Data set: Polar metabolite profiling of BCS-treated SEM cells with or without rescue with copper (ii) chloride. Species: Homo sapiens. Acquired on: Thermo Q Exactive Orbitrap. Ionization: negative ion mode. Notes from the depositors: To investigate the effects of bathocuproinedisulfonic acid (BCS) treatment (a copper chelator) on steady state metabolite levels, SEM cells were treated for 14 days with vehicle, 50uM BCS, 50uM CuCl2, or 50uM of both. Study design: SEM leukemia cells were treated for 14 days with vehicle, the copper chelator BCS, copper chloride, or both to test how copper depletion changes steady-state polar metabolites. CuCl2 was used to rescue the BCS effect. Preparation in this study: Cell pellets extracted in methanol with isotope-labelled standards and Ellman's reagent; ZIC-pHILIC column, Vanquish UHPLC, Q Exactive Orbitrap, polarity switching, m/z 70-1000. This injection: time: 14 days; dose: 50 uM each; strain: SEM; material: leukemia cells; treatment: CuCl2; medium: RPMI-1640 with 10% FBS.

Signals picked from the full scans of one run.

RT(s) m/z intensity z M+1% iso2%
30 81.046 5.4e5 - - -
38 81.046 5.6e5 - - -
50 81.046 5.4e5 - - -
56 80.965 3.5e5 - - -
63 81.046 5.5e5 - - -
68 89.024 6.1e5 - - -
75 138.020 3.9e5 - - -
101 865.510 7.0e5 1 55 -
101 821.536 2.1e5 - - -
101 647.250 2.1e5 1 38 -
101 535.305 1.7e5 - - -
101 675.284 1.4e5 - - -
103 747.522 1.3e6 - - -
103 819.523 3.9e5 1 55 -
103 465.305 3.2e5 1 24 -
103 773.539 2.6e5 - - -
103 619.219 2.4e5 - - -
104 422.237 1.1e5 - - -
104 911.571 8.8e5 - - -
104 909.556 6.8e5 - - -
104 534.302 6.5e5 - - -
104 775.556 6.0e5 - - -
104 187.098 5.4e5 - - -
104 473.282 4.9e5 1 23 -
104 456.275 3.8e5 - - -
104 907.538 2.1e5 - - -
104 365.238 1.4e5 - - -
104 341.004 1.4e5 - - -
105 434.309 7.8e5 1 24 -
106 863.572 1.3e6 1 53 -
106 626.274 1.2e6 1 31 -
106 861.557 1.1e6 1 62 -
106 748.532 1.0e6 - - -
106 786.535 9.5e5 1 44 -
106 812.550 8.4e5 1 49 -
106 810.534 6.8e5 - - -
106 791.550 5.8e5 - - -
106 913.584 5.1e5 - - -
106 776.562 5.0e5 - - -
106 98.398 4.9e5 - - -
106 328.286 4.5e5 - - -
106 857.526 4.0e5 - - -
106 270.252 2.1e5 - - -
107 312.291 1.5e6 1 22 -
107 265.148 1.0e6 - - -
107 393.770 6.4e5 2 58 -
107 282.280 5.2e5 - - -
107 268.983 5.1e5 - - -
107 485.992 4.9e5 - - -
107 764.529 1.1e6 1 49 -
107 735.176 1.1e6 - - -
107 746.516 6.9e5 - - -
107 774.549 6.4e5 - - -
107 318.980 2.4e5 - - -
109 281.249 1.7e6 - - -
109 269.248 1.4e6 - - -
109 750.551 1.1e6 1 37 -
109 309.985 7.0e5 - - -
109 721.160 6.8e5 - - -
110 420.034 1.0e6 - - -
110 261.996 5.4e5 - - -
110 229.986 3.5e5 - - -
110 94.115 1.9e6 - - -
110 123.999 1.7e6 - - -
110 447.135 1.7e6 1 33 -
110 168.966 1.7e6 - - -
110 227.202 1.6e6 - - -
110 241.217 1.2e6 - - -
110 305.019 1.2e6 - - -
110 410.978 1.0e6 - - -
110 290.990 1.0e6 - - -
110 832.989 9.6e5 - - -
110 744.558 9.5e5 - - -
110 179.017 7.6e5 - - -
110 866.562 6.6e5 - - -
110 363.978 6.3e5 - - -
110 230.995 5.7e5 - - -
110 427.254 5.6e5 - - -
110 94.113 4.8e5 - - -
110 289.980 4.5e5 - - -
110 336.328 4.1e5 - - -
111 426.989 1.3e6 - - -
111 337.013 8.8e5 - - -
111 289.024 6.2e5 - - -
112 212.002 1.6e6 - - -
112 847.598 1.4e6 - - -
112 818.560 1.4e6 - - -
112 151.981 1.3e6 - - -
112 334.001 1.1e6 - - -
112 105.751 1.0e6 - - -
112 94.753 9.6e5 - - -
112 742.542 9.3e5 - - -
112 210.041 8.6e5 - - -
112 844.578 8.6e5 - - -
112 868.577 7.6e5 - - -
112 257.990 7.3e5 - - -
112 892.577 6.2e5 - - -
112 227.997 6.1e5 - - -
112 108.003 6.0e5 - - -
112 288.016 5.9e5 - - -
112 894.591 5.8e5 - - -
112 316.011 5.3e5 - - -
112 122.991 5.2e5 - - -
112 223.028 5.0e5 - - -
112 110.991 4.4e5 - - -
112 256.028 4.2e5 - - -
112 269.212 3.4e5 - - -
113 378.967 1.9e6 - - -
113 698.562 3.6e5 - - -
113 185.969 1.2e6 - - -
113 382.999 9.2e5 - - -
113 318.998 8.4e5 - - -
113 352.981 7.1e5 - - -
113 506.978 6.8e5 - - -
113 150.015 6.6e5 - - -
113 278.983 5.9e5 - - -
113 225.010 5.2e5 - - -
113 138.002 4.9e5 - - -
113 375.449 4.5e5 - - -
113 226.108 4.2e5 - - -
113 303.016 4.0e5 - - -
113 321.002 3.9e5 - - -
113 392.029 3.6e5 - - -
113 698.010 3.2e5 - - -
113 171.988 2.8e5 - - -
113 307.192 2.6e5 - - -
114 299.202 1.2e6 - - -
114 338.106 2.7e5 - - -
114 673.486 2.5e5 - - -
114 848.609 1.8e6 1 57 -
114 393.022 1.4e6 - - -
114 870.593 9.2e5 1 49 -
114 767.550 8.6e5 - - -
114 239.060 7.0e5 - - -
114 378.804 6.9e5 - - -
114 819.564 6.4e5 - - -
114 239.129 6.4e5 - - -
114 277.145 5.1e5 - - -
114 297.243 4.8e5 - - -
114 311.223 4.6e5 - - -
116 339.254 9.6e5 1 24 -
116 301.218 4.9e5 - - -
116 456.973 1.7e6 1 29 47
116 185.155 1.0e6 - - -
116 313.181 9.8e5 - - -
116 269.139 8.8e5 - - -
116 233.155 7.7e5 - - -
116 220.179 7.3e5 - - -
116 335.223 6.1e5 - - -
116 193.008 5.6e5 - - -
116 842.561 5.3e5 - - -
116 271.228 3.8e5 - - -
116 264.160 3.5e5 - - -
116 307.156 3.2e5 - - -
116 323.187 2.5e5 - - -
116 351.182 1.8e5 - - -
117 528.273 1.3e6 1 30 -
117 349.978 1.2e6 - - -
117 552.272 6.9e5 1 28 -
117 554.290 5.2e5 - - -
117 505.186 4.1e5 - - -
117 422.013 2.2e5 - - -
117 350.985 1.2e6 - - -
117 205.160 6.9e5 - - -
117 251.483 6.6e5 - - -
117 861.619 3.4e5 - - -
117 251.165 3.2e5 - - -
117 526.257 3.1e5 - - -
117 354.102 2.9e5 - - -
117 353.234 2.9e5 - - -
117 850.616 2.8e5 - - -
117 248.080 2.7e5 - - -
117 768.559 2.6e5 - - -
117 313.239 2.5e5 - - -
117 279.160 2.2e5 - - -
117 261.150 2.0e5 - - -
117 349.167 1.6e5 - - -
117 297.171 1.3e5 - - -
117 251.129 1.2e5 - - -
118 258.008 1.4e6 1 8 -
118 551.958 1.1e6 1 27 -
118 639.902 1.0e6 1 26 -
118 503.972 4.5e5 - - -
118 506.289 3.0e5 - - -
118 402.021 1.9e5 - - -
118 610.340 1.2e5 - - -
119 763.567 1.5e6 1 47 -
119 273.478 3.3e5 - - -
119 235.170 3.2e5 - - -
119 240.034 3.0e5 - - -
119 181.992 2.7e5 - - -
119 521.182 2.6e5 - - -
119 335.187 2.4e5 - - -
119 138.002 2.2e5 - - -
119 806.560 2.2e5 - - -
119 325.202 2.1e5 - - -
119 806.596 2.1e5 - - -
119 227.165 2.0e5 - - -
119 277.181 1.6e5 - - -
119 336.226 1.5e5 - - -
